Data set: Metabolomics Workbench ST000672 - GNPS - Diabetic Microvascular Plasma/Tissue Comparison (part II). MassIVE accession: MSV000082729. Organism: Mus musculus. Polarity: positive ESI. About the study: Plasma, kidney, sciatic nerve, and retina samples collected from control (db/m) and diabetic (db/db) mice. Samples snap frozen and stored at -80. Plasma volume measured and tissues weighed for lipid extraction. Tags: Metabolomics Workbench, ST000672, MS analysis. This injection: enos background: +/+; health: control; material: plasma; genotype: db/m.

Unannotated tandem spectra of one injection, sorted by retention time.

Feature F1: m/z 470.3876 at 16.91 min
88.114 294
100.114 20
102.128 84
140.967 29
349.954 27
385.178 207
393.255 97
410.288 20
453.318 21
470.387 999

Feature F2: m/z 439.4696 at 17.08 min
88.114 999
102.128 144
239.149 37
338.207 223
352.237 33
352.354 172
357.149 56
379.207 58
379.245 46
439.464 982

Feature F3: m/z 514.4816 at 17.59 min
88.114 999
413.270 789
514.481 677

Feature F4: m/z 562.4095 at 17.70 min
88.114 160
414.272 10
562.402 999

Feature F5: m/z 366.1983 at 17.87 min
88.113 271
201.046 133
279.094 999
286.893 42
296.914 82
314.928 33
324.196 37
331.953 71
348.984 61
366.201 276

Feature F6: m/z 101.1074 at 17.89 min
55.058 62
56.060 130
59.063 399
83.086 16
84.090 143
101.110 999

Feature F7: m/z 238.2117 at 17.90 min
84.082 37
88.113 999
89.118 32
136.923 48
154.063 32
196.108 57
196.145 79
221.157 48
238.214 213

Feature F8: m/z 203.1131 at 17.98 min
82.999 680
101.009 848
101.975 30
102.124 30
143.024 60
143.056 999
161.068 38
161.091 51
161.965 38
162.010 77
203.112 509

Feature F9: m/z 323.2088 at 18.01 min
98.976 274
104.990 51
138.035 58
139.060 52
157.051 55
158.957 177
158.998 125
159.033 142
176.902 59
201.009 347
202.973 514
218.981 77
219.023 257
219.057 73
220.979 65
222.122 66
222.148 115
240.142 153
240.173 115
240.211 85
261.064 107
262.900 125
262.986 491
263.017 71
263.037 89
281.166 55
281.202 161
323.210 999

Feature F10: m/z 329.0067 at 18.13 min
80.980 68
98.986 999
174.993 409
176.989 247
181.054 36
182.060 36
232.844 41
251.002 156
252.993 306
269.009 66
270.147 33
310.882 35
312.049 47
329.003 879

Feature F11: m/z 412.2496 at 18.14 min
55.060 66
83.083 45
83.092 63
88.115 134
100.113 667
201.933 52
227.126 44
231.927 56
247.943 46
271.958 49
289.967 67
292.871 34
311.215 104
313.143 52
325.179 67
325.199 35
325.282 173
352.078 55
352.144 55
395.215 59
395.268 156
395.371 39
395.392 157
412.252 999

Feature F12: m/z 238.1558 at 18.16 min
54.985 40
84.083 137
87.042 29
88.114 470
98.978 139
99.980 35
109.042 57
112.051 70
136.051 32
136.923 193
137.032 113
137.066 113
151.065 38
151.082 33
152.945 38
154.095 96
160.001 78
160.036 78
175.096 31
196.067 33
196.110 100
196.148 149
196.925 76
196.979 38
220.055 35
221.146 147
221.161 35
238.156 999

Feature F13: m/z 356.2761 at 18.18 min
57.074 226
84.085 93
88.113 287
98.971 228
121.064 420
127.087 86
143.083 122
147.074 31
165.097 343
166.071 131
227.129 930
234.923 117
235.898 39
249.182 40
253.133 283
253.144 202
255.087 41
256.965 999
296.002 87
297.991 44
339.232 94
339.258 94

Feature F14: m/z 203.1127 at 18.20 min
83.000 999
101.009 675
101.023 96
125.023 107
143.021 243
143.035 86
143.053 608
161.963 30
203.110 571

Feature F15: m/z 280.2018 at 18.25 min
54.988 36
98.976 999
99.980 258
113.060 72
126.095 30
149.023 80
150.026 108
154.061 37
154.093 32
158.997 390
159.033 415
159.999 266
160.037 392
196.110 60
201.047 82
202.051 182
210.127 34
219.055 62
220.021 58
220.057 146
220.095 143
221.129 57
238.114 32
238.154 124
263.148 60
280.203 383

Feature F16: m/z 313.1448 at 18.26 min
65.040 34
91.056 757
149.023 999
183.104 30
205.086 356
234.891 34
239.073 31
296.196 54
313.145 489

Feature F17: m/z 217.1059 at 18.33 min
54.986 63
54.993 81
71.959 38
98.976 999
99.016 101
132.926 52
155.063 42
157.018 619
158.015 184
159.000 43
159.028 85
172.961 44
173.083 44
174.905 60
189.085 46
217.105 702

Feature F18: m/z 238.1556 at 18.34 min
84.083 121
88.113 736
95.023 40
98.976 246
107.055 42
112.055 115
113.036 29
136.923 96
137.037 27
137.044 48
145.056 49
152.931 34
154.069 34
154.096 135
159.031 52
159.995 57
160.033 52
177.948 91
178.108 55
179.081 36
196.105 321
196.151 235
196.920 191
220.094 61
221.128 41
221.146 68
221.155 243
238.154 999
